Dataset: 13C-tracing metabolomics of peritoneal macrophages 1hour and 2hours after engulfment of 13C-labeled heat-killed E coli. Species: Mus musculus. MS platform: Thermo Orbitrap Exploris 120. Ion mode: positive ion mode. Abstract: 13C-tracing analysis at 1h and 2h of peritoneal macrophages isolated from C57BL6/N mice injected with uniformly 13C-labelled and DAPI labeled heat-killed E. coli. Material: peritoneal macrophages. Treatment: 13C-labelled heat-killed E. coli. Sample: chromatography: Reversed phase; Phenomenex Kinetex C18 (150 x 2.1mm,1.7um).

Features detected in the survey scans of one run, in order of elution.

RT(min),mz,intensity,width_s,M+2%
2.78,113.017,3.2e5,45,-
2.78,554.176,1.7e5,2,-
2.78,703.476,1.3e5,4,-
2.78,559.132,7.7e4,2,-
2.78,371.101,7.2e4,2,-
2.78,328.194,5.9e4,6,-
2.78,147.984,4.7e4,39,-
2.78,118.528,4.7e4,6,-
2.79,110.522,1.4e5,3,-
2.79,172.115,6.3e4,3,-
2.79,182.962,4.6e4,18,-
2.79,204.124,1.2e5,7,-
2.79,361.234,9.7e4,2,-
2.79,164.118,8.6e4,8,-
2.79,537.374,8.4e4,10,-
2.79,517.409,6.7e4,11,-
2.79,383.216,6.1e4,1,-
2.79,305.683,5.1e4,5,-
2.79,326.196,5.0e4,6,-
2.79,162.103,4.4e4,4,-
2.79,186.981,5.4e5,48,-
2.79,90.507,4.2e5,42,-
2.79,228.008,6.5e4,58,-
2.79,133.033,5.7e4,4,-
2.79,457.823,5.1e4,2,-
2.79,181.988,4.7e4,40,-
2.79,562.478,4.7e4,3,-
2.80,534.447,1.2e5,11,-
2.80,772.525,6.5e4,5,-
2.80,158.986,5.5e4,28,-
2.80,357.301,5.2e4,6,-
2.80,110.071,8.9e5,2,-
2.80,112.087,7.8e5,2,-
2.80,101.071,6.4e5,2,-
2.80,122.071,4.2e5,2,-
2.80,136.087,2.8e5,2,-
2.80,74.060,2.2e5,3,-
2.80,70.065,1.4e5,21,-
2.80,537.422,8.7e4,11,-
2.80,537.418,7.9e4,12,-
2.80,123.092,5.9e4,18,-
2.80,171.160,5.2e4,8,-
2.80,216.124,5.2e4,8,-
2.81,539.391,4.4e5,12,-
2.81,132.531,3.8e5,61,-
2.81,788.521,2.1e5,16,-
2.81,561.474,2.0e5,12,-
2.81,790.538,1.2e5,24,-
2.81,508.457,6.9e4,2,-
2.81,120.026,6.5e4,27,-
2.81,108.068,6.0e4,4,-
2.81,884.544,5.9e4,11,-
2.81,133.033,5.2e4,9,-
2.81,167.118,4.7e4,25,-
2.81,354.932,4.5e4,15,-
2.81,555.366,4.4e4,9,-
2.81,768.554,5.6e5,21,-
2.81,207.018,3.6e5,46,-
2.81,141.983,2.1e5,70,-
2.81,114.128,1.1e5,88,-
2.81,188.979,8.0e4,29,-
2.81,133.530,6.7e4,24,-
2.81,838.560,6.0e4,25,-
2.81,793.496,4.9e4,14,-
2.81,118.123,4.8e4,42,-
2.81,406.338,4.7e4,8,-
2.82,256.264,9.2e5,2,-
2.82,794.570,1.6e5,33,-
2.82,80.037,1.3e5,43,-
2.82,224.988,7.0e4,28,-
2.82,513.413,6.3e4,3,-
2.82,114.092,6.0e4,9,-
2.82,111.075,5.8e4,12,-
2.82,369.384,5.2e4,22,-
2.82,111.522,5.0e5,44,-
2.82,100.510,2.5e5,40,-
2.82,355.282,1.6e5,2,-
2.82,143.959,9.8e4,73,-
2.82,114.017,8.9e4,19,-
2.82,350.327,5.5e4,2,-
2.82,730.574,4.4e4,22,-
2.83,330.246,1.4e5,3,-
2.83,209.013,1.2e5,42,-
2.83,179.129,3.0e5,4,-
2.83,142.098,1.8e5,3,-
2.83,206.140,1.7e5,2,-
2.83,103.087,1.6e5,2,-
2.83,191.129,1.2e5,2,-
2.83,96.068,1.2e5,7,-
2.83,110.522,1.1e5,4,-
2.83,183.160,9.4e4,6,-
2.83,183.124,7.7e4,8,-
2.83,130.134,7.3e4,14,-
2.83,182.140,6.9e4,19,-
2.83,221.151,6.9e4,8,-
2.83,117.066,6.7e4,9,-
2.83,158.092,6.0e4,5,-
2.83,154.117,6.0e4,12,-
2.83,144.113,5.9e4,7,-
2.83,333.300,5.8e4,2,-
2.83,385.274,5.2e4,11,-
2.83,135.067,5.0e4,8,-
2.83,156.113,4.9e4,6,-
2.84,115.964,5.8e4,21,-
2.84,148.087,8.9e4,5,-
2.84,184.002,6.6e4,38,-
2.84,469.386,4.6e4,3,-
2.85,763.605,9.5e4,43,-
2.85,790.623,7.5e4,59,-
2.85,383.367,2.4e5,8,-
2.85,185.989,8.0e4,52,-
2.86,282.279,2.4e5,2,-
2.86,480.345,1.0e5,5,-
2.86,715.215,5.4e4,12,-
2.86,803.540,6.0e4,17,-
2.87,140.996,1.6e5,68,-
2.87,628.500,4.6e4,2,-
2.87,777.563,7.1e4,21,-
2.88,95.061,2.6e5,9,-
2.88,121.064,1.0e5,1,-
2.88,100.063,7.9e4,5,-
2.88,96.056,7.3e4,21,-
2.88,108.056,5.9e4,9,-
2.88,177.077,4.8e4,6,-
2.88,748.614,4.5e4,13,-
2.88,162.128,5.7e4,24,-
2.88,70.048,4.5e4,5,-
2.88,232.182,4.3e4,2,-
2.88,112.520,1.8e5,3,-
2.88,550.406,5.3e4,1,-
2.89,705.590,5.7e4,2,-
2.89,781.053,5.3e4,14,-
2.90,153.114,8.0e5,1,-
2.90,111.092,7.9e5,2,7
2.90,112.087,7.7e5,2,-
2.90,151.098,5.1e5,2,-
2.90,140.082,5.0e5,1,-
2.90,167.129,4.1e5,2,-
2.90,165.113,3.8e5,2,-
2.90,138.103,3.7e5,2,-
2.90,155.129,3.0e5,4,-
2.90,140.118,2.5e5,4,-
2.90,113.107,2.5e5,2,-
2.90,169.145,2.4e5,2,-
2.90,149.082,2.4e5,2,-
2.90,179.129,2.1e5,1,-
2.90,152.118,2.0e5,4,-
2.90,150.103,1.7e5,2,-
2.90,181.145,1.6e5,2,-
2.90,180.124,1.5e5,4,-
2.90,125.107,1.5e5,4,-
2.90,154.134,1.4e5,4,-
2.90,190.109,1.4e5,1,-
2.90,101.108,1.3e5,4,-
2.90,115.087,1.2e5,2,-
2.90,176.093,1.2e5,1,-
2.90,137.082,1.2e5,2,-
2.90,166.134,1.2e5,2,-
2.90,220.156,9.5e4,4,-
2.90,139.098,9.3e4,11,-
2.90,119.082,8.1e4,3,-
2.90,169.108,7.2e4,4,-
2.90,210.171,7.2e4,2,-
2.90,195.160,6.8e4,4,-
2.90,247.167,6.4e4,4,-
2.90,156.150,6.0e4,12,-
2.90,139.123,5.3e4,13,-
2.90,129.102,5.1e4,10,-
2.90,528.393,5.0e4,2,-
2.90,127.123,4.3e4,2,-
2.90,101.071,7.1e5,2,-
2.90,101.035,6.1e5,3,-
2.90,123.079,4.8e5,1,-
2.90,122.071,4.5e5,2,-
2.90,99.092,3.4e5,3,-
2.90,136.087,3.1e5,2,-
2.90,114.103,2.0e5,4,-
2.90,115.050,2.0e5,4,-
2.90,98.072,2.0e5,1,-
2.90,192.124,1.9e5,1,-
2.90,129.066,1.8e5,2,-
2.90,109.076,1.6e5,5,-
2.90,131.082,1.6e5,3,-
2.90,76.039,1.0e5,4,-
2.90,167.093,1.0e5,2,-
2.90,127.087,6.9e4,5,-
2.90,170.092,6.5e4,2,-
2.90,156.077,5.7e4,13,-
2.90,164.101,5.3e4,5,-
2.90,540.447,4.7e4,4,-
2.91,466.329,4.8e5,6,-
2.91,802.537,1.2e5,14,-
2.91,703.548,7.4e4,25,-
2.91,758.222,4.9e4,14,-
2.92,376.319,7.3e4,2,-
2.92,354.337,5.2e4,2,-
2.92,496.421,4.7e4,3,-
2.92,488.311,8.1e4,8,-
2.93,408.308,7.1e4,2,-
2.93,413.324,4.6e5,2,-
2.93,226.180,1.1e5,2,-
2.93,228.196,7.6e4,2,-
2.93,798.538,5.0e4,8,-
2.94,774.544,7.0e5,16,-
2.94,702.544,1.7e5,29,-
2.94,177.113,2.0e5,5,-
2.94,154.097,1.1e5,2,-
2.94,160.074,1.1e5,2,-
2.94,189.113,8.4e4,2,-
2.94,193.108,6.0e4,4,-
2.94,162.103,5.5e4,1,-
2.94,86.097,4.7e4,18,-
2.94,249.182,4.7e4,9,-
2.94,280.097,4.5e4,10,-
2.95,797.529,1.1e5,18,-
2.95,628.500,6.8e4,2,-
2.95,112.520,1.9e5,4,-
2.96,744.555,4.4e5,22,-
2.96,775.547,3.4e5,17,-
2.96,407.436,3.2e5,5,-
2.96,84.286,1.4e5,31,-
2.96,84.398,5.8e4,27,-
2.96,648.629,4.8e4,6,-
2.96,795.575,1.1e5,33,-
2.96,584.474,1.0e5,2,-
2.97,100.059,5.1e4,2,-
2.97,100.063,4.7e4,11,-
2.97,796.526,1.7e5,17,-
2.97,142.991,6.5e4,65,-
2.97,161.970,4.9e4,33,-
2.97,439.340,4.9e4,2,-
2.97,545.403,4.4e4,1,-
2.98,540.447,1.4e5,2,-
2.98,353.299,4.8e4,4,-
2.98,97.076,8.8e5,2,-
2.98,128.118,8.6e5,2,-
2.98,87.092,7.7e5,2,-
2.98,101.035,4.5e5,2,-
2.98,140.082,4.4e5,2,-
2.98,122.071,4.0e5,2,-
2.98,136.087,3.3e5,2,-
2.98,138.103,2.8e5,2,-
2.98,113.107,2.2e5,2,-
2.98,95.061,2.1e5,2,-
2.98,202.109,1.7e5,2,-
2.98,129.066,1.2e5,2,-
2.98,131.082,1.1e5,2,-
2.98,173.082,7.4e4,4,-
2.98,135.079,7.0e4,6,-
2.98,121.064,6.9e4,2,-
2.98,156.150,4.9e4,5,-
2.98,117.066,4.6e4,2,-
2.98,159.066,4.3e4,3,-
2.98,174.077,4.3e4,2,-
2.99,101.071,4.8e5,2,-
2.99,496.421,1.4e5,2,-
2.99,107.061,1.3e5,2,-
2.99,228.196,1.2e5,2,-
2.99,501.377,7.9e4,2,-
2.99,244.191,7.8e4,2,-
2.99,408.309,4.9e4,2,-
3.00,452.395,1.1e5,2,-
3.00,457.350,1.1e5,2,-
3.01,408.368,1.1e5,2,-
3.01,404.236,4.7e4,7,-
3.01,110.522,5.4e4,7,-
3.02,770.062,4.5e4,2,-
3.02,130.134,4.3e4,4,-
3.03,792.554,4.1e5,16,-
3.03,776.558,1.3e5,33,-
3.03,369.298,8.9e4,2,-
3.03,364.342,6.1e4,3,-
3.03,135.079,4.7e4,3,-
3.03,172.115,4.3e4,3,-
3.03,393.206,2.1e5,2,-
3.04,126.103,7.3e5,5,-
3.04,111.092,5.4e5,5,-
3.04,112.087,4.9e5,5,-
3.04,99.092,2.2e5,4,-
3.04,140.118,2.0e5,4,-
3.04,114.103,1.4e5,5,-
3.04,415.188,1.2e5,2,-
3.04,142.134,8.8e4,5,-
3.04,353.299,4.8e4,3,-
3.05,395.220,8.7e4,2,-
3.05,814.575,7.9e4,4,-
3.05,848.539,7.2e4,12,-
3.05,804.552,4.9e5,5,-
3.05,561.505,1.6e5,5,-
3.05,791.577,1.1e5,3,-
3.05,788.558,6.1e4,3,-
3.05,557.413,4.8e4,2,-
3.06,520.509,1.2e5,6,-
3.06,740.556,9.6e4,3,-
3.06,112.520,1.4e5,1,-
3.06,814.536,1.1e5,13,25
3.06,854.569,7.3e4,3,-
3.06,798.540,5.8e4,8,-
3.06,538.520,4.3e5,7,12
3.06,560.502,3.5e5,7,-
3.06,862.626,1.7e5,3,-
3.06,535.400,4.7e4,2,-
3.07,163.098,6.1e5,1,-
3.07,179.093,2.3e5,1,-
3.07,190.109,1.5e5,1,-
3.07,202.109,1.4e5,1,-
3.07,884.608,1.1e5,4,-
3.07,188.093,7.8e4,1,-
3.07,209.103,4.6e4,7,-
3.07,108.068,4.5e4,15,-
3.07,100.059,4.4e4,6,-
3.07,247.167,4.4e4,2,-
3.08,344.262,1.7e5,3,-
3.10,84.064,6.2e4,9,-
3.10,135.079,5.0e4,5,-
3.11,112.520,1.4e5,4,-
3.11,576.466,4.7e4,9,-
3.13,99.092,2.7e5,2,-
3.13,138.103,2.5e5,4,-
3.13,114.103,1.5e5,2,-
3.13,125.107,1.2e5,4,-
3.13,131.082,1.1e5,3,-
3.13,142.134,8.8e4,3,-
3.13,129.122,5.1e4,1,-
3.13,127.106,4.5e4,8,-
3.13,97.076,6.7e5,3,-
3.13,370.277,7.9e4,3,-
3.13,733.519,6.2e4,2,-
3.13,788.544,5.0e4,5,-
3.14,101.035,3.9e5,2,-
3.14,123.079,3.6e5,2,-
3.15,711.505,8.2e4,2,-
3.15,713.983,6.7e4,2,-
3.15,429.373,1.3e5,6,-
3.16,87.092,7.2e5,2,-
3.16,140.118,2.2e5,2,-
3.16,689.492,1.2e5,2,-
3.16,691.970,8.8e4,2,-
3.16,119.082,7.1e4,2,-
3.16,457.287,5.4e4,1,-
3.16,479.268,5.3e4,2,-
3.17,667.479,1.9e5,2,-
3.17,669.957,1.2e5,2,-
3.17,642.516,5.4e4,2,-
3.18,110.522,4.7e4,5,-
3.18,128.118,8.1e5,2,-
3.18,97.076,7.7e5,2,-
3.18,202.109,1.2e5,2,-
3.18,708.512,6.4e4,6,-
3.19,647.944,1.5e5,2,-
3.19,357.147,9.7e4,11,-
3.19,598.489,5.9e4,2,-
3.19,645.466,2.0e5,2,-
3.19,633.151,9.3e4,2,39
3.20,610.184,4.8e5,8,-
3.20,628.195,3.2e5,2,35
3.20,623.453,2.0e5,2,-
3.20,625.931,1.9e5,1,-
3.21,554.463,8.3e4,2,-
3.21,612.181,1.5e5,9,-
3.21,427.267,6.0e4,17,-
3.21,559.418,6.0e4,2,-
3.21,473.103,5.8e4,3,-
3.21,628.408,5.3e4,2,-
3.21,565.426,4.7e4,9,-
3.22,172.115,2.0e5,3,-
3.22,471.105,1.1e5,2,-
3.22,431.165,4.6e4,1,-
3.22,126.103,6.3e5,1,-
3.22,87.092,4.9e5,1,-
3.22,603.918,1.6e5,2,-
3.22,601.440,1.5e5,2,-
3.22,175.098,1.4e5,2,-
3.22,782.061,7.3e4,6,-
3.22,204.088,4.6e4,7,-
3.23,510.437,6.3e4,2,-
3.23,794.062,5.4e4,10,-
3.23,140.068,2.3e5,14,-
3.23,816.589,1.5e5,9,-
3.23,854.568,8.7e4,7,-
3.23,515.392,8.3e4,2,-
3.23,843.515,6.0e4,14,-
3.23,882.601,5.4e4,7,-
3.23,105.043,4.9e4,27,-
3.24,581.904,1.4e5,2,-
3.24,89.619,1.2e5,6,-
3.24,86.729,9.5e4,8,-
3.24,584.382,8.8e4,2,-
3.24,836.616,7.9e4,6,-
3.24,788.559,7.2e4,8,-
3.24,353.230,5.5e4,14,-
3.24,89.731,4.7e4,6,-
3.24,140.082,4.1e5,4,-
3.24,766.573,4.0e5,7,-
3.24,792.589,3.2e5,8,-
3.24,805.556,2.8e5,6,-
3.24,818.606,2.3e5,6,-
3.24,579.427,1.9e5,2,-
3.24,790.574,1.7e5,7,-
3.24,814.574,1.3e5,8,-
